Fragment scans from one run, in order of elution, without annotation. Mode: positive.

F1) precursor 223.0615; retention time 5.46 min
m/z 180.983 (I=11)
m/z 191.001 (I=41)
m/z 207.033 (I=34)
m/z 209.011 (I=100)

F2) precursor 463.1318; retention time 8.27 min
m/z 167.054 (I=9)
m/z 223.062 (I=49)
m/z 224.063 (I=15)
m/z 225.043 (I=71)
m/z 226.047 (I=16)
m/z 227.034 (I=9)
m/z 281.051 (I=14)
m/z 299.063 (I=100)
m/z 300.060 (I=29)
m/z 301.060 (I=17)

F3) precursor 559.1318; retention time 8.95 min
m/z 224.062 (I=12)
m/z 225.059 (I=13)
m/z 226.046 (I=10)
m/z 227.042 (I=11)
m/z 285.009 (I=10)
m/z 287.010 (I=10)
m/z 299.062 (I=10)
m/z 301.062 (I=13)
m/z 357.067 (I=22)
m/z 559.133 (I=100)

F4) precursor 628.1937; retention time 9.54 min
m/z 223.064 (I=62)
m/z 225.044 (I=27)
m/z 285.010 (I=59)
m/z 299.060 (I=60)
m/z 300.062 (I=22)
m/z 355.070 (I=100)
m/z 356.071 (I=40)
m/z 357.068 (I=26)
m/z 359.027 (I=27)
m/z 371.101 (I=28)

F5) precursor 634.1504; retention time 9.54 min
m/z 225.048 (I=11)
m/z 301.061 (I=10)
m/z 356.067 (I=8)
m/z 357.069 (I=27)
m/z 358.067 (I=12)
m/z 634.147 (I=100)

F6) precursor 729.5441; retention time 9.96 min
m/z 123.114 (I=2)
m/z 148.998 (I=3)
m/z 184.073 (I=100)
m/z 185.076 (I=3)
m/z 263.237 (I=3)
m/z 337.270 (I=4)
m/z 341.305 (I=3)
m/z 603.537 (I=21)
m/z 604.535 (I=12)
m/z 605.536 (I=2)

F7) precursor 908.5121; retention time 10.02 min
m/z 104.105 (I=4)
m/z 283.016 (I=10)
m/z 284.000 (I=5)
m/z 303.984 (I=4)
m/z 305.980 (I=100)
m/z 306.980 (I=16)
m/z 307.983 (I=4)
m/z 604.536 (I=4)
m/z 629.553 (I=4)
m/z 908.509 (I=47)

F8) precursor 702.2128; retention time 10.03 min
m/z 223.063 (I=50)
m/z 225.044 (I=21)
m/z 285.011 (I=35)
m/z 299.061 (I=56)
m/z 355.070 (I=100)
m/z 356.070 (I=41)
m/z 357.067 (I=22)
m/z 359.029 (I=42)
m/z 371.101 (I=27)
m/z 577.521 (I=29)

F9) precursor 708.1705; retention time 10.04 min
m/z 184.073 (I=34)
m/z 223.063 (I=12)
m/z 301.063 (I=9)
m/z 355.068 (I=9)
m/z 356.069 (I=12)
m/z 357.071 (I=14)
m/z 358.061 (I=11)
m/z 431.088 (I=7)
m/z 578.521 (I=8)
m/z 708.169 (I=100)

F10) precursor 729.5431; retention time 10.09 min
m/z 148.998 (I=6)
m/z 184.073 (I=100)
m/z 337.273 (I=8)
m/z 600.501 (I=3)
m/z 601.509 (I=4)
m/z 603.533 (I=37)
m/z 604.536 (I=16)
m/z 726.506 (I=5)
m/z 727.472 (I=26)
m/z 727.969 (I=16)

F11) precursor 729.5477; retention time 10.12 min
m/z 184.074 (I=100)
m/z 337.274 (I=6)
m/z 341.304 (I=4)
m/z 601.518 (I=7)
m/z 603.536 (I=47)
m/z 604.534 (I=18)
m/z 605.538 (I=4)
m/z 726.514 (I=4)
m/z 727.471 (I=14)
m/z 727.973 (I=16)

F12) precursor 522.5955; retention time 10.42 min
m/z 184.076 (I=2)
m/z 270.319 (I=2)
m/z 520.571 (I=3)
m/z 522.598 (I=100)

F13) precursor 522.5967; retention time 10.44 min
m/z 184.072 (I=3)
m/z 270.319 (I=3)
m/z 520.585 (I=3)
m/z 522.597 (I=100)

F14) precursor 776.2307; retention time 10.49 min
m/z 184.072 (I=32)
m/z 223.063 (I=29)
m/z 285.009 (I=29)
m/z 299.062 (I=51)
m/z 355.071 (I=100)
m/z 356.069 (I=37)
m/z 357.068 (I=21)
m/z 359.027 (I=45)
m/z 371.102 (I=34)
m/z 429.089 (I=27)

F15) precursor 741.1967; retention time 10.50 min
m/z 149.043 (I=20)
m/z 167.056 (I=24)
m/z 184.073 (I=100)
m/z 239.093 (I=33)
m/z 299.061 (I=80)
m/z 300.062 (I=21)
m/z 355.069 (I=23)
m/z 359.027 (I=57)
m/z 415.037 (I=29)
m/z 605.552 (I=24)

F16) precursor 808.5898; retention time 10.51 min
m/z 146.981 (I=63)
m/z 184.074 (I=100)
m/z 207.999 (I=20)
m/z 603.532 (I=16)
m/z 605.551 (I=12)
m/z 625.516 (I=28)
m/z 626.521 (I=21)
m/z 627.529 (I=16)
m/z 749.507 (I=30)
m/z 808.585 (I=55)

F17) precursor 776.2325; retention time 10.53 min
m/z 184.072 (I=95)
m/z 299.062 (I=50)
m/z 355.069 (I=100)
m/z 356.069 (I=39)
m/z 359.027 (I=41)
m/z 371.101 (I=37)
m/z 389.305 (I=30)
m/z 603.539 (I=36)
m/z 631.570 (I=34)
m/z 632.569 (I=29)

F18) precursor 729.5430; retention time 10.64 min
m/z 148.996 (I=15)
m/z 183.041 (I=13)
m/z 184.073 (I=35)
m/z 341.306 (I=11)
m/z 578.523 (I=6)
m/z 603.535 (I=100)
m/z 604.541 (I=40)
m/z 605.549 (I=12)
m/z 726.521 (I=9)
m/z 727.474 (I=13)

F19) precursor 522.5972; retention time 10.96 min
m/z 270.316 (I=3)
m/z 522.596 (I=100)

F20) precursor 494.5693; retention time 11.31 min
m/z 285.814 (I=5)
m/z 336.805 (I=6)
m/z 494.567 (I=100)

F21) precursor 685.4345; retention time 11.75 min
m/z 685.259 (I=1)
m/z 685.436 (I=100)
m/z 685.582 (I=1)
m/z 685.630 (I=1)

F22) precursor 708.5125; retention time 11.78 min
m/z 439.207 (I=12)
m/z 495.266 (I=62)
m/z 496.272 (I=22)
m/z 551.330 (I=98)
m/z 552.330 (I=31)
m/z 607.390 (I=100)
m/z 608.395 (I=42)
m/z 609.400 (I=7)
m/z 663.453 (I=75)
m/z 664.459 (I=33)

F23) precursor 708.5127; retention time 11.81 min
m/z 439.202 (I=14)
m/z 495.266 (I=87)
m/z 496.269 (I=26)
m/z 551.329 (I=100)
m/z 552.330 (I=38)
m/z 607.390 (I=82)
m/z 608.398 (I=34)
m/z 609.398 (I=9)
m/z 663.452 (I=68)
m/z 664.462 (I=36)

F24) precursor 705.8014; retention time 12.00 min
m/z 495.263 (I=11)
m/z 533.331 (I=8)
m/z 551.331 (I=17)
m/z 577.517 (I=11)
m/z 607.400 (I=9)
m/z 663.459 (I=12)
m/z 690.457 (I=10)
m/z 705.798 (I=100)

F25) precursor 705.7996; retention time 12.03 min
m/z 423.270 (I=6)
m/z 481.312 (I=5)
m/z 510.328 (I=6)
m/z 551.324 (I=4)
m/z 607.395 (I=7)
m/z 663.453 (I=5)
m/z 690.127 (I=4)
m/z 690.468 (I=7)
m/z 690.815 (I=4)
m/z 705.799 (I=100)

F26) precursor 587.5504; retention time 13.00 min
m/z 584.547 (I=4)
m/z 587.550 (I=100)

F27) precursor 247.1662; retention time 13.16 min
m/z 107.060 (I=11)
m/z 124.085 (I=100)
m/z 125.090 (I=5)
m/z 148.086 (I=21)
m/z 165.112 (I=8)
m/z 189.112 (I=6)

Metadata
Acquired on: maXis
Run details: method: C18 RP-UHPLC, positive mode LC-MS/MS, Bruker maXis Impact; run type: blank
Data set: GFOP - Food - Plate22 grain complex
Keywords: Global FoodOmics, GFOP, grain, complex, metabolome, microbiome
MassIVE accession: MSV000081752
